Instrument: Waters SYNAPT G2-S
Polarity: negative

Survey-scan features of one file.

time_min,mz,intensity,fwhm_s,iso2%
1.93,302.134,2.6e3,5,-
1.93,285.144,2.0e3,4,-
1.93,258.044,1.4e3,6,-
1.93,193.051,1.3e3,3,-
1.93,639.118,1.2e3,9,-
1.93,202.108,1.2e3,7,-
1.93,279.017,1.1e3,9,-
1.93,683.176,8.6e2,12,-
1.93,336.112,5.5e2,8,-
1.95,280.085,2.2e3,5,-
1.95,514.993,1.8e3,4,-
1.95,203.081,1.8e3,5,-
1.95,252.979,1.5e3,4,-
1.95,150.056,8.8e2,11,-
1.95,410.146,7.0e2,9,-
1.95,227.139,5.3e2,5,-
1.95,325.140,4.8e2,5,-
1.95,559.075,4.1e2,14,-
1.97,337.149,3.0e3,7,-
1.97,234.078,2.9e3,4,-
1.97,309.010,2.9e3,5,-
1.97,119.050,2.9e3,4,-
1.97,100.003,2.6e3,5,-
1.97,270.007,1.9e3,4,-
1.97,587.071,1.8e3,4,-
1.97,252.034,1.7e3,6,-
1.97,380.095,1.7e3,4,-
1.97,289.001,1.6e3,5,-
1.97,316.150,1.2e3,6,-
1.97,403.160,1.2e3,4,-
1.97,198.076,1.1e3,7,-
1.97,258.006,1.0e3,4,-
1.97,363.129,9.5e2,15,-
1.97,298.140,9.5e2,11,-
1.97,427.019,8.5e2,5,-
1.97,449.108,8.3e2,4,-
1.97,318.064,7.7e2,6,-
1.97,165.018,7.2e2,9,-
1.97,715.232,5.4e2,9,-
1.97,173.081,5.0e2,8,-
1.97,369.027,4.9e2,7,-
1.99,419.191,3.1e3,4,-
1.99,176.038,2.9e3,5,-
1.99,209.030,2.5e3,7,-
1.99,124.040,2.4e3,6,-
1.99,188.092,2.4e3,7,-
1.99,303.144,2.0e3,6,-
1.99,333.118,1.9e3,4,-
1.99,417.103,1.8e3,6,-
1.99,389.145,1.6e3,4,-
1.99,327.070,1.5e3,5,-
1.99,147.030,1.2e3,5,-
1.99,145.013,8.1e2,25,-
1.99,305.159,7.4e2,5,-
1.99,348.113,7.1e2,10,-
2.00,175.097,3.3e3,3,-
2.00,403.197,2.2e3,5,-
2.00,429.103,2.1e3,7,-
2.00,322.132,2.0e3,4,-
2.00,301.128,1.3e3,4,-
2.00,353.085,7.6e2,4,-
2.00,143.071,6.9e2,8,-
2.00,343.105,5.7e2,20,-
2.00,595.130,5.0e2,5,-
2.00,101.024,4.3e2,7,-
2.02,244.976,2.5e3,10,-
2.02,314.033,8.1e2,4,-
2.02,377.141,6.5e2,11,-
2.05,222.077,3.0e3,5,-
2.05,230.013,2.3e3,8,-
2.05,252.087,1.9e3,5,-
2.05,431.155,5.9e2,22,-
2.07,457.182,3.6e3,6,-
2.07,228.088,2.5e3,6,-
2.07,622.143,2.3e3,5,-
2.07,205.072,2.0e3,6,-
2.07,128.035,1.6e3,9,-
2.07,445.077,1.1e3,5,-
2.07,189.330,9.7e2,5,-
2.07,312.071,6.5e2,8,-
2.07,442.972,5.7e2,5,-
2.08,356.098,2.9e3,4,-
2.08,313.056,2.1e3,9,-
2.08,325.093,1.9e3,5,-
2.08,211.061,1.6e3,6,-
2.08,450.139,1.1e3,4,-
2.08,289.165,8.7e2,7,-
2.08,338.127,7.0e2,8,-
2.08,213.076,6.8e2,10,-
2.08,321.118,6.6e2,10,-
2.08,320.117,3.7e2,6,-
2.10,332.081,3.6e3,3,-
2.10,323.080,3.1e3,7,-
2.10,187.007,2.8e3,7,-
2.10,324.058,2.2e3,3,-
2.10,249.098,2.1e3,2,-
2.10,253.071,1.5e3,5,-
2.10,290.069,1.4e3,7,-
2.10,178.984,1.4e3,6,-
2.10,342.166,7.1e2,6,-
2.10,375.087,5.3e2,5,-
2.10,161.024,4.7e2,8,-
2.10,272.990,4.0e2,7,-
2.12,131.071,2.7e3,3,-
2.12,429.140,2.4e3,7,-
2.12,114.092,2.1e3,3,-
2.12,339.154,1.9e3,4,-
2.12,565.157,1.5e3,4,-
2.12,258.134,1.5e3,4,-
2.12,200.092,1.4e3,5,-
2.12,413.145,1.2e3,18,-
2.12,177.019,1.2e3,6,-
2.12,290.033,8.3e2,8,-
2.12,361.150,7.9e2,13,-
2.12,152.011,7.6e2,12,-
2.12,420.190,7.5e2,10,-
2.12,401.147,4.2e2,12,-
2.12,425.109,4.0e2,8,-
2.12,289.057,3.9e2,8,-
2.13,463.088,3.3e3,4,-
2.13,621.110,2.4e3,10,-
2.13,355.104,1.8e3,10,-
2.13,256.976,1.6e3,5,-
2.13,259.028,1.4e3,6,-
2.13,152.043,1.4e3,7,-
2.13,353.090,1.0e3,4,-
2.13,317.034,1.0e3,10,-
2.13,419.192,1.0e3,7,-
2.13,187.097,7.1e2,12,-
2.13,114.027,5.8e2,16,-
2.13,329.052,3.8e2,9,-
2.15,447.093,2.6e3,4,-
2.15,259.119,2.1e3,8,-
2.15,100.003,2.0e3,4,-
2.15,821.289,1.8e3,4,-
2.15,229.017,1.7e3,7,-
2.15,195.066,1.6e3,5,-
2.15,315.085,1.6e3,5,-
2.15,299.160,1.5e3,4,-
2.15,369.082,1.3e3,6,-
2.15,351.165,1.3e3,4,-
2.15,108.021,1.0e3,10,-
2.15,551.177,8.6e2,6,-
2.15,291.017,7.9e2,5,-
2.15,297.005,7.9e2,5,-
2.15,199.007,7.8e2,8,-
2.15,257.102,7.2e2,10,-
2.15,216.123,6.6e2,9,-
2.15,436.128,5.2e2,11,-
2.15,218.011,4.2e2,4,-
2.15,366.021,4.0e2,11,-
2.17,270.992,3.7e3,6,-
2.17,176.002,3.6e3,4,-
2.17,134.037,3.4e3,7,-
2.17,178.027,2.7e3,7,-
2.17,315.018,2.0e3,4,-
2.17,149.060,1.5e3,8,-
2.17,215.092,1.5e3,9,-
2.17,333.118,1.2e3,9,-
2.17,133.029,1.1e3,7,-
2.17,337.151,1.1e3,8,-
2.17,123.044,1.1e3,14,-
2.17,352.106,6.2e2,21,-
2.17,283.119,4.9e2,8,-
2.17,305.160,3.9e2,5,-
2.19,178.087,3.5e3,5,-
2.19,167.034,3.5e3,10,-
2.19,775.339,3.5e3,3,-
2.19,339.112,3.2e3,4,-
2.19,182.046,2.1e3,4,-
2.19,445.077,1.8e3,4,-
2.19,203.092,1.7e3,3,-
2.19,269.046,1.5e3,7,-
2.19,327.072,1.4e3,9,-
2.19,334.096,1.2e3,7,-
2.19,191.034,1.2e3,6,-
2.19,468.989,1.1e3,6,-
2.19,243.124,9.6e2,10,-
2.19,345.155,7.4e2,13,-
2.19,225.077,5.8e2,9,-
2.20,188.092,3.7e3,5,-
2.20,214.108,2.8e3,9,-
2.20,317.124,2.7e3,5,-
2.20,637.087,2.6e3,7,-
2.20,116.035,2.4e3,5,-
2.20,320.117,2.2e3,4,-
2.20,344.146,2.1e3,5,-
2.20,287.056,1.7e3,9,-
2.20,391.161,1.7e3,8,-
2.20,523.181,1.6e3,6,-
2.20,115.076,1.3e3,6,-
2.20,368.972,1.2e3,6,-
2.20,563.140,1.1e3,6,-
2.20,264.984,8.5e2,8,-
2.20,212.092,7.4e2,11,-
2.20,267.087,7.0e2,10,-
2.20,209.045,6.3e2,15,-
2.23,218.996,3.1e3,6,-
2.23,449.109,2.5e3,5,-
2.23,387.128,2.2e3,5,-
